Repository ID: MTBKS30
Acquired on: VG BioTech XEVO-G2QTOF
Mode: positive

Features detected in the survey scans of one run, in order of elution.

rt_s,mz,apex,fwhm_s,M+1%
710,245.115,7.6e2,24,-
710,365.167,3.3e2,8,-
710,367.182,3.2e2,6,-
710,792.566,1.6e2,4,-
710,379.158,1.4e2,4,-
712,240.158,4.0e2,6,-
712,367.189,3.8e2,8,-
712,236.142,2.9e2,7,-
712,289.134,2.8e2,6,-
712,233.077,2.7e2,6,-
712,135.081,1.8e2,5,-
712,170.101,1.5e2,6,-
712,369.206,1.4e2,5,-
712,129.064,1.2e2,5,-
712,815.480,2.3e2,5,-
712,570.352,2.1e2,8,-
712,570.840,1.7e2,6,-
712,175.147,1.5e2,3,-
713,537.869,3.0e2,3,38
713,354.412,2.4e2,6,-
713,707.372,1.7e2,2,-
713,226.176,2.8e2,6,-
713,541.226,1.6e2,6,-
713,637.407,1.5e2,2,-
713,608.306,1.4e2,4,-
714,504.304,7.8e2,8,55
714,526.827,3.4e2,4,-
714,527.317,2.8e2,4,-
714,1013.675,2.7e2,4,-
714,182.193,1.8e2,2,-
714,482.292,1.6e2,3,-
714,549.331,1.4e2,11,-
714,89.506,1.3e2,6,-
714,515.847,1.7e2,9,-
714,321.138,1.2e2,6,-
714,132.136,1.2e2,4,-
714,102.091,1.2e2,8,-
715,969.652,5.3e2,5,48
715,289.142,5.0e2,4,-
715,926.612,3.2e2,8,34
715,592.354,1.6e2,2,-
715,441.258,1.6e2,5,-
715,548.332,6.8e2,9,-
716,351.193,4.7e2,3,-
716,526.817,3.9e2,7,-
716,111.020,3.0e2,3,-
716,545.383,1.3e2,3,-
716,970.622,1.3e2,8,-
716,425.155,2.8e2,2,-
716,233.078,2.0e2,9,-
716,429.235,1.8e2,2,-
716,793.508,1.7e2,2,52
716,198.146,1.7e2,6,-
716,121.067,1.3e2,8,-
716,125.082,1.2e2,20,-
717,548.831,3.6e2,6,-
717,365.178,2.9e2,8,-
717,505.306,2.7e2,5,-
717,882.605,2.6e2,2,-
717,607.287,2.2e2,7,-
717,494.340,1.7e2,6,-
717,706.508,1.6e2,6,-
717,415.192,1.6e2,2,-
717,333.163,1.2e2,3,-
717,749.521,6.1e2,3,57
717,728.588,2.1e2,6,-
717,1014.674,1.6e2,9,-
717,251.186,1.4e2,5,-
717,526.322,5.7e2,3,-
717,705.491,5.7e2,8,-
717,882.594,3.7e2,4,-
717,794.539,3.2e2,5,-
717,749.531,3.2e2,6,-
717,515.858,1.5e2,5,-
717,860.670,1.3e2,4,-
718,925.624,7.5e2,8,-
718,202.180,4.6e2,24,-
718,661.459,4.0e2,6,47
718,254.150,2.2e2,3,-
718,493.836,2.1e2,7,-
718,570.339,1.4e2,6,-
718,772.602,1.2e2,7,-
718,837.571,7.9e2,8,47
718,793.554,5.5e2,5,-
718,1013.675,2.2e2,3,-
718,970.661,2.0e2,6,-
718,969.668,2.0e2,5,-
718,925.648,1.9e2,6,37
718,516.358,1.8e2,9,-
718,170.094,1.5e2,6,-
718,640.518,1.3e2,2,-
719,526.316,3.2e2,4,-
719,881.568,2.3e2,4,-
719,485.323,1.6e2,6,-
719,231.100,1.6e2,3,-
719,838.586,1.4e2,6,-
719,183.983,1.3e2,3,-
720,573.411,5.8e2,7,-
720,617.444,5.3e2,6,46
720,171.148,4.5e2,5,-
720,111.018,4.5e2,3,-
720,565.153,4.5e2,4,-
720,122.924,2.5e2,13,-
720,662.473,1.9e2,5,-
720,640.533,1.7e2,5,-
720,129.065,1.6e2,4,-
720,493.846,1.5e2,4,-
720,543.238,1.4e2,4,-
721,485.363,3.1e2,9,-
721,482.304,1.7e2,6,-
721,226.178,1.4e2,5,-
721,353.212,3.1e2,13,-
721,121.064,2.4e2,5,-
721,526.820,1.9e2,3,-
721,383.172,1.6e2,2,-
722,881.604,3.8e2,5,-
722,574.411,1.8e2,4,-
722,596.512,1.5e2,4,-
723,441.333,2.9e2,6,48
723,425.156,1.8e2,8,-
723,504.309,1.7e2,2,-
723,337.211,1.6e2,6,-
723,529.387,3.4e2,7,-
723,485.354,3.0e2,3,-
723,365.172,3.0e2,5,-
723,881.591,2.3e2,3,-
723,158.120,2.1e2,2,-
723,182.188,1.8e2,6,-
723,505.305,1.2e2,3,-
723,529.380,2.2e2,3,-
723,231.094,1.3e2,8,-
724,367.185,3.2e2,7,-
724,338.343,3.0e2,5,-
724,381.158,2.2e2,4,-
724,607.296,1.5e2,7,-
724,254.155,2.4e2,3,-
724,185.115,2.0e2,3,-
724,526.224,1.2e2,10,-
724,290.141,1.2e2,5,-
725,427.380,7.6e2,6,-
725,428.376,2.2e2,5,-
725,136.020,2.2e2,3,-
725,279.097,2.0e2,6,-
725,112.089,2.1e2,9,-
726,466.332,4.6e2,5,46
726,617.438,2.0e2,4,-
726,111.023,1.9e2,5,-
726,191.959,1.7e2,9,-
726,184.984,2.5e2,11,-
726,413.174,1.4e2,6,-
727,277.106,1.6e2,13,-
727,289.143,5.6e2,12,-
727,236.960,2.7e2,5,-
727,415.186,1.3e2,6,-
727,102.091,1.2e2,3,-
727,441.262,1.2e2,4,-
729,100.077,1.9e2,4,-
729,143.126,1.6e2,3,-
729,130.155,2.5e2,6,-
730,363.155,3.0e2,16,-
730,112.018,2.1e2,5,-
730,429.236,1.7e2,6,-
730,254.161,1.3e2,4,-
730,245.115,6.9e2,10,-
730,335.197,4.0e2,7,-
731,231.101,2.1e2,8,-
731,527.227,1.4e2,7,-
731,236.956,2.0e2,4,-
731,509.223,2.0e2,3,-
731,129.065,1.2e2,8,-
732,353.208,2.5e2,3,-
732,158.113,1.6e2,3,-
732,565.151,3.4e2,10,-
732,365.172,3.1e2,3,-
732,189.962,2.1e2,3,-
732,466.336,1.2e2,2,-
732,236.139,1.8e2,4,-
733,351.193,4.4e2,3,-
733,251.181,1.3e2,7,-
734,231.094,2.1e2,2,-
734,236.966,2.1e2,2,-
734,353.198,1.8e2,2,-
734,369.202,1.8e2,4,-
734,367.194,3.3e2,7,-
734,365.180,1.6e2,2,-
734,275.122,1.6e2,8,-
734,427.159,1.2e2,3,-
735,381.168,2.4e2,6,-
735,565.139,2.4e2,5,-
735,146.978,2.1e2,3,-
735,184.989,2.0e2,4,-
735,337.209,1.5e2,3,-
735,504.305,1.5e2,5,-
735,109.021,1.2e2,8,-
735,125.083,1.2e2,2,-
735,128.105,4.6e2,9,-
735,422.302,1.6e2,5,-
736,171.148,4.5e2,12,-
736,254.154,2.8e2,12,-
736,353.210,2.5e2,16,-
